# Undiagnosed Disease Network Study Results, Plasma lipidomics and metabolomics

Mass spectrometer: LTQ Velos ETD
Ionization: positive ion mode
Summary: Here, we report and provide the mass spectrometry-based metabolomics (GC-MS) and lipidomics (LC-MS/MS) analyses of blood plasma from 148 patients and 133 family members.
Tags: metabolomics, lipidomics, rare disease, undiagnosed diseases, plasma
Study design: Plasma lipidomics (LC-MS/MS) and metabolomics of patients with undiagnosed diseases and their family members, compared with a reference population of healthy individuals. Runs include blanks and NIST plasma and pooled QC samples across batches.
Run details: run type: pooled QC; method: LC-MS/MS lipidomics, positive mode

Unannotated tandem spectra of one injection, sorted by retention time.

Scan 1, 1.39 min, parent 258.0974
148.1209:5 183.1232:6 186.0137:21 198.0596:8 199.0838:19 201.0460:5 212.8492:9 216.8970:36 223.1682:19 226.0771:7 227.9994:5 229.0323:7 230.0957:11 239.2747:3 240.0566:51 241.0636:100

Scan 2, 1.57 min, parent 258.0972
103.9798:18 132.1740:7 144.0446:6 147.1717:9 148.1649:10 150.0636:6 161.0244:4 173.0665:30 185.1147:7 186.1068:51 186.7766:6 187.9780:10 198.1519:37 203.1287:4 213.8986:7 217.0086:70 223.2499:12 226.2710:23 234.8571:8 239.1124:4 240.1719:100

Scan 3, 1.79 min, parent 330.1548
70.9708:34 145.0246:31 146.1383:16 182.9419:16 185.2156:12 186.0753:100 187.1428:45 210.9009:21 219.0304:12 245.0374:54 248.0633:65 249.0251:19 252.0699:20 253.7985:36 255.2729:18 258.9433:18 267.1819:31 270.0611:38 271.0847:16 285.2105:23 311.2487:54 313.2051:75

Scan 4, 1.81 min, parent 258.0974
71.0601:45 82.0579:27 125.0055:17 139.1408:18 172.9991:16 183.1156:26 197.1332:19 197.9955:29 198.8887:40 199.9486:39 201.0473:13 202.8000:13 212.1717:68 213.2569:30 216.9446:77 223.2394:31 228.0944:34 230.0020:33 239.1539:36 240.1591:79 241.1752:100 249.7216:24

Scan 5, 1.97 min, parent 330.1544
145.1633:11 172.8574:7 186.0330:100 187.0009:6 208.9883:5 245.0608:35 247.0639:14 248.0120:46 251.1023:16 252.2166:6 252.9310:11 254.0118:26 270.1198:24 271.1616:15 272.0796:18 274.2265:6 285.2025:25 285.9094:11 288.8354:36 295.1855:16 312.2633:34 313.1122:24

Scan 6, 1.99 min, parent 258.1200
81.1068:6 83.0788:9 112.1512:9 118.9855:9 157.1951:16 178.2314:7 186.0466:31 187.0899:11 197.2121:18 198.1831:21 199.0780:4 200.1996:26 213.1910:7 215.1310:10 216.0096:7 216.9886:19 224.2374:4 239.2470:4 240.1825:38 241.1526:100

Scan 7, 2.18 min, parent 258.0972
106.0130:16 140.8695:9 149.0937:26 153.1667:11 154.1663:6 158.0873:6 165.1940:11 167.9083:7 171.2095:14 175.9116:10 184.1111:11 185.8997:14 198.0892:26 199.1258:26 204.1092:11 212.0818:11 216.8412:100 218.0244:37 222.0450:11 239.2930:19 240.2386:65 241.0916:61

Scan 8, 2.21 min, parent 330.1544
145.1102:6 182.2054:8 186.1290:22 210.8932:10 228.1468:7 237.2849:7 240.1029:8 253.1641:13 255.1708:8 263.2558:20 270.1483:14 272.1961:12 283.1436:14 288.8514:15 293.2067:9 294.0428:15 295.0758:14 298.1758:37 302.2668:9 311.2804:8 312.2003:33 313.2432:100

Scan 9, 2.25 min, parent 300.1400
162.1836:1 168.1774:3 241.1670:2 255.2289:2 264.1526:1 272.2430:2 282.1334:6 283.1774:28 300.1398:100

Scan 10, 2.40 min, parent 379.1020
287.3221:5 305.3069:4 315.3126:4 318.2315:5 319.2215:6 321.0450:100 325.1144:5 343.1021:6 346.3662:4 347.2272:10 360.2507:12 361.2927:32 362.2967:8 370.7498:93

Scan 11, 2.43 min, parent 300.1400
168.2039:4 282.1542:7 283.1273:100

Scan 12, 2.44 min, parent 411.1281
106.1129:5 127.0151:25 156.8121:6 184.0739:9 189.9598:5 197.0574:20 227.0677:100 235.9418:6 252.1551:6 328.7429:5 353.0746:16 368.2289:26

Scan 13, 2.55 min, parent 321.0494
165.0659:6 195.0287:100 277.1689:25 303.0895:11

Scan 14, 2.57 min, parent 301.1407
217.2154:4 240.2524:7 241.0463:5 245.1830:13 255.1537:47 257.1733:38 269.2154:7 283.1503:100 284.2026:26

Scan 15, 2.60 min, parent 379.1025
108.9662:5 128.9532:16 153.9153:5 154.1958:6 162.9903:5 277.1827:6 304.0492:5 317.6898:6 321.0477:23 347.1671:100 353.3517:6 377.0359:5

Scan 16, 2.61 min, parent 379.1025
155.0824:7 211.2358:7 237.0764:7 249.1868:5 269.2212:4 277.2433:6 287.2384:16 291.2194:9 297.1274:23 305.2496:5 306.9436:6 319.2097:45 321.0319:100 333.1863:9 335.1584:11 335.8158:4 337.1544:9 346.2133:7 347.2289:68 360.2236:7 361.2140:45 370.8679:30

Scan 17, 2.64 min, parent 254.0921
103.1337:22 104.1447:10 104.9987:11 111.0979:12 133.1727:11 147.1208:14 171.0886:17 172.0611:46 177.2180:10 184.1606:13 194.1168:18 195.1400:52 207.1728:23 209.1185:13 210.0977:10 221.1133:25 222.2156:45 224.2197:11 225.1452:11 235.1786:59 236.1356:100 237.1515:31

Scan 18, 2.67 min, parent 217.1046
114.1513:11 123.0943:5 129.0739:10 132.1695:10 133.0994:8 135.0860:5 143.0298:6 145.1136:3 147.1788:4 155.1273:75 158.0785:5 173.1620:86 185.1397:17 198.2352:11 199.0592:100 200.2173:3

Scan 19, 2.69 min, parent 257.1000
117.1068:21 127.0847:5 150.1322:5 159.1425:100 183.2014:5 197.2018:5 199.1537:4 211.1631:31 221.2033:4 225.1616:17 229.2173:6 238.1746:8 239.1495:46 240.0795:7

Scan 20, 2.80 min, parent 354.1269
227.2090:4 228.0761:4 253.0067:100 254.0042:4 277.2654:4 279.0778:5 294.1574:3 295.2064:4 306.2804:5 310.2072:10 312.0705:5 319.1797:3 322.1734:4 335.2265:4 336.1046:12 337.2592:19 345.3552:4

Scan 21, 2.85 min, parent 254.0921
121.0340:5 127.9939:5 129.1312:9 137.1578:9 152.1233:5 169.9328:9 171.2199:6 176.2140:7 193.0164:6 193.9025:25 196.1642:18 207.0831:5 208.1757:11 213.0169:6 216.1526:5 219.1997:7 221.1379:8 222.2207:74 223.0881:9 235.2784:10 236.1966:100 237.1633:46

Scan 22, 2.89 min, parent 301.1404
139.1298:3 213.2484:3 227.2333:3 231.2268:4 235.2983:4 240.2235:11 241.1591:43 242.2292:13 243.1803:10 245.2925:3 255.0856:16 257.1982:14 259.1594:4 267.2552:3 269.1683:6 273.1879:5 283.1913:55 284.1129:100 292.7191:6

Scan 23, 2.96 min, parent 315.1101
84.9981:17 153.0630:9 255.0869:100 256.0968:22 283.0816:99 287.1543:5 297.0790:58 298.1504:7

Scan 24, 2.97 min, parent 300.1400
203.1994:5 241.2562:3 255.2082:3 259.2141:10 283.1479:100

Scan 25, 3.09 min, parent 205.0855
136.0751:47 162.0778:37 163.0946:54 163.9670:29 164.9204:94 167.0812:37 177.1002:21 186.1464:16 187.0868:43 187.1114:23 188.0705:100

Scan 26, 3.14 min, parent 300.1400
241.2117:3 282.0466:8 283.0377:100

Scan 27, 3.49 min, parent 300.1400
201.0637:4 259.0141:4 272.1483:3 282.1185:11 283.1481:100

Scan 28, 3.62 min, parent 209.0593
148.9762:100 167.0169:49 190.1841:5 191.0161:89 192.0827:3

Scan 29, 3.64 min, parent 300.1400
125.0730:3 168.0588:3 207.1166:3 225.2241:4 241.1162:4 258.0808:4 258.9814:7 264.1311:4 282.0746:39 283.0474:100

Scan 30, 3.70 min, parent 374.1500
148.0505:3 176.0818:52 177.0855:11 374.1553:100

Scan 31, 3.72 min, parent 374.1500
148.1145:9 176.1072:100 177.0780:19

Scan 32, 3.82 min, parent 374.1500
148.0502:3 176.0816:52 177.0854:11 374.1551:100

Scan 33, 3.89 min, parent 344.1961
96.0481:7 104.9918:30 108.0249:7 128.1499:8 128.9537:19 144.0998:7 183.1738:16 262.8983:12 262.9821:27 283.1919:12 284.1938:56 285.2065:100 312.1021:72

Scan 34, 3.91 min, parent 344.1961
86.0612:6 94.0576:5 262.9843:22 284.1083:23 285.1494:100 285.8690:5 309.0156:7 326.2130:15 327.2716:32

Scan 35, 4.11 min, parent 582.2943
295.1282:4 495.2190:100 495.8925:3 522.1143:3 523.3883:3 525.2775:4 526.2395:4 537.9933:6 546.0141:4 564.3784:5

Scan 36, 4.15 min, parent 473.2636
181.0349:9 197.0877:9 199.0420:8 313.1471:11 321.1224:9 329.1008:11 330.2543:10 344.9866:8 357.1505:39 377.1468:9 391.0601:17 412.9966:53 414.8698:100 416.0544:24 428.8919:20 430.0331:17 437.2917:49 454.4885:40 455.3957:83 456.3369:55 464.8094:21 473.2622:71

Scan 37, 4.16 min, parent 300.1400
135.1058:4 168.1651:6 180.9017:5 199.1291:4 200.1213:3 223.2832:6 226.2753:4 227.0705:4 240.2139:12 241.0204:5 242.2870:6 244.8546:4 249.2110:3 254.1392:5 256.3209:5 259.3101:3 265.1184:4 272.1753:14 282.2684:43 283.1744:100

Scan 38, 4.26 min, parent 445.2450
93.1221:12 98.9433:12 128.9541:17 147.0671:12 149.0448:21 300.1482:28 341.0172:36 362.9285:17 385.1817:30 409.3077:32 427.3200:35 445.2435:100

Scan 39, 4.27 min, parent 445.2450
182.9543:6 197.1284:5 221.1611:9 261.1579:5 271.1455:5 315.2701:7 331.3952:10 340.8855:5 343.1311:7 362.9069:11 385.2719:15 387.1507:26 391.4549:7 403.1347:9 407.1740:9 409.3573:22 413.3926:8 426.2837:8 427.3038:72 428.4445:19 429.1057:100 436.7523:6

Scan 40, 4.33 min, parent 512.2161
426.8647:4 452.0414:4 453.9922:4 494.2077:12 495.1845:100 503.4347:5

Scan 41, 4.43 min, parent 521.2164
264.2639:14 280.3059:5 490.4645:3 502.5403:100 503.5094:52 504.3633:8

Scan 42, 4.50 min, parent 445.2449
251.1818:4 269.1837:3 297.1117:5 315.1854:10 329.0816:7 333.3062:17 341.1987:4 357.2427:3 363.0027:14 374.0121:3 385.0890:18 387.1212:11 389.3145:5 391.2960:5 399.3830:15 400.8295:6 403.2503:9 409.4118:22 427.3197:48 428.1841:13 429.2086:100 436.7215:9

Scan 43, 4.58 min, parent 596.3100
294.1895:6 313.3067:5 387.3644:6 472.8620:6 480.4015:6 495.2204:100 503.5812:7 510.8508:18 520.5671:5 525.7015:6 536.1205:22 537.1604:6 538.0399:17 538.9549:11 540.2665:17 552.7027:12 560.0786:9 568.3666:7 577.8430:20 578.5182:30 579.4703:7 587.5419:31

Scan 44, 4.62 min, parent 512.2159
184.0030:21 283.0929:3 327.1838:7 427.0142:4 440.7278:10 448.7216:3 452.0071:4 454.2466:5 454.9454:7 469.3326:6 476.4309:5 477.3480:4 493.4944:7 494.3461:78 495.2704:100 503.2639:11

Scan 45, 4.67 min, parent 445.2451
255.1119:11 293.0750:7 305.9141:15 315.1210:7 329.1003:6 331.1768:16 333.0616:7 335.4047:8 360.0272:10 362.8792:25 371.3648:7 374.1444:10 385.1349:24 386.8274:14 389.1870:11 399.2780:8 400.7489:9 409.0903:14 417.4349:6 427.2794:56 428.1927:13 429.1735:100

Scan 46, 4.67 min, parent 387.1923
175.0152:12 231.0779:8 275.0678:9 331.1300:100 387.1930:11

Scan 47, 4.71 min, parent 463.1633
147.1309:3 188.9832:4 245.0455:6 253.0385:8 274.9607:48 313.1310:6 351.0874:21 380.9926:3 402.9985:8 405.0517:7 406.4470:6 407.1002:100 427.0117:3 444.2936:13 445.3130:21 446.1047:4 454.8614:3

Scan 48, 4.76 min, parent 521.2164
264.2414:17 265.2270:4 280.2281:5 347.3814:5 490.5655:3 502.5393:100 503.5486:52 504.3521:6

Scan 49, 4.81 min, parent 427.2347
185.0963:54 203.2015:17 269.1814:9 295.1245:3 297.0980:25 313.3666:7 315.2428:100 334.2711:4 344.9382:13 366.8007:12 368.9654:6 391.4099:4 397.2352:5 408.3003:3 409.2791:38 410.2724:27

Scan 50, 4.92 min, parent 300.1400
99.0987:3 100.0988:5 110.1174:4 137.1303:14 198.8289:7 226.1975:7 240.2906:45 241.2087:18 243.1226:14 254.2734:14 255.9888:5 256.9657:10 259.0752:21 271.3199:8 279.8990:9 281.3430:14 282.1917:93 283.2213:100 298.1367:5

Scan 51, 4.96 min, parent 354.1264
103.1273:6 135.1326:2 137.0472:1 160.1018:1 171.0661:1 175.1834:2 213.1639:2 224.2320:1 227.9917:1 283.2194:1 294.2332:3 295.0069:1 296.0938:2 296.9362:3 318.2143:2 319.2339:2 322.1573:2 326.3416:1 336.2739:12 337.2675:8 350.0605:1 354.1237:100

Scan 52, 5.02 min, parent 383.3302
135.1531:5 157.1211:7 161.1912:6 163.1390:14 183.2358:6 201.1876:6 211.0950:11 213.2556:8 219.2790:5 239.1418:10 243.2928:9 257.2720:8 267.2073:8 271.2010:17 313.1567:5 323.1842:14 325.2072:11 327.2990:5 337.2027:5 341.0747:8 365.3380:100 366.2529:21

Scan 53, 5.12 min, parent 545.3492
211.2175:9 387.2304:8 411.3751:10 415.2650:9 429.3261:10 445.1103:15 449.1787:11 451.4447:12 460.9225:14 463.0211:22 478.3210:22 485.2307:63 487.1297:31 488.1942:12 489.1266:15 500.9323:24 503.0826:10 509.4732:11 510.2345:13 518.9326:9 526.6116:41 527.5681:100

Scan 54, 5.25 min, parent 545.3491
225.1118:7 295.3612:7 313.8660:14 325.0651:7 354.9536:18 387.1121:18 397.3336:8 442.1902:13 445.1855:11 457.2796:7 460.0898:8 460.8350:7 463.1754:10 473.1895:12 478.1898:100 485.0141:44 487.0424:35 489.4857:19 509.3395:16 517.4363:7 527.1675:90 536.4537:18

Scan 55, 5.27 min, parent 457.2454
94.0419:3 98.0961:4 128.9528:7 156.1380:100 157.1416:9 164.9195:5 214.8912:4 226.7579:4 234.8208:4 267.1794:4 292.0990:4 343.2629:13 357.1450:4 372.1712:7 397.1800:4 399.1651:4 419.0045:4 421.3434:6 422.0358:4 439.3546:17

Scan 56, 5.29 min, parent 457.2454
156.1688:10 157.1011:5 325.1285:4 341.3038:4 343.3127:12 357.1658:4 372.2511:5 374.9680:13 397.1758:21 398.1505:4 399.0615:29 399.9368:4 401.1631:6 411.2610:5 413.3181:12 416.1502:6 419.2231:4 421.3781:15 425.2744:5 439.2153:100 440.2323:8 448.8324:6

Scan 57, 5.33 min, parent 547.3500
371.2115:4 454.9926:3 464.9787:4 487.1078:18 489.0701:4 511.2589:5 528.5922:36 529.4592:88 530.3750:100 538.1448:6 538.9910:4 547.3454:42

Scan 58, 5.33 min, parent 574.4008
96.0778:35 103.0388:100 133.0857:75 184.0737:52 214.2466:45 262.2523:68 434.0834:40 439.7996:38 556.5421:73

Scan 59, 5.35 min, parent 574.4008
291.2292:12 417.1598:8 420.0875:8 471.3506:12 481.4911:6 487.3742:8 488.3410:19 492.8451:11 507.4044:40 508.1251:20 514.1222:12 515.1610:11 516.3359:10 517.1498:13 518.3245:6 529.3761:6 539.2456:17 555.3910:18 556.4222:100 557.3564:79 565.3424:37 566.2573:7

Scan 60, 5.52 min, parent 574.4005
385.1288:11 417.3472:9 455.2840:16 475.1565:13 480.5868:8 487.3799:20 488.2738:40 493.1086:11 499.2974:10 503.6076:11 512.3534:10 514.1650:16 515.1294:12 517.0904:10 529.6590:13 532.6909:9 538.3741:12 539.3820:12 555.4883:22 556.5018:100 557.3907:42 565.3046:23

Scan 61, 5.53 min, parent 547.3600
371.0931:8 465.1145:3 487.1242:11 489.0038:4 511.2081:3 528.6364:41 529.4007:100 530.3759:98 538.1646:9

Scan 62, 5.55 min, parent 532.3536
319.1093:4 375.1718:100 431.2340:86 487.2968:34 532.3544:6

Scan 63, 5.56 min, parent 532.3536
431.1747:23 487.2274:100
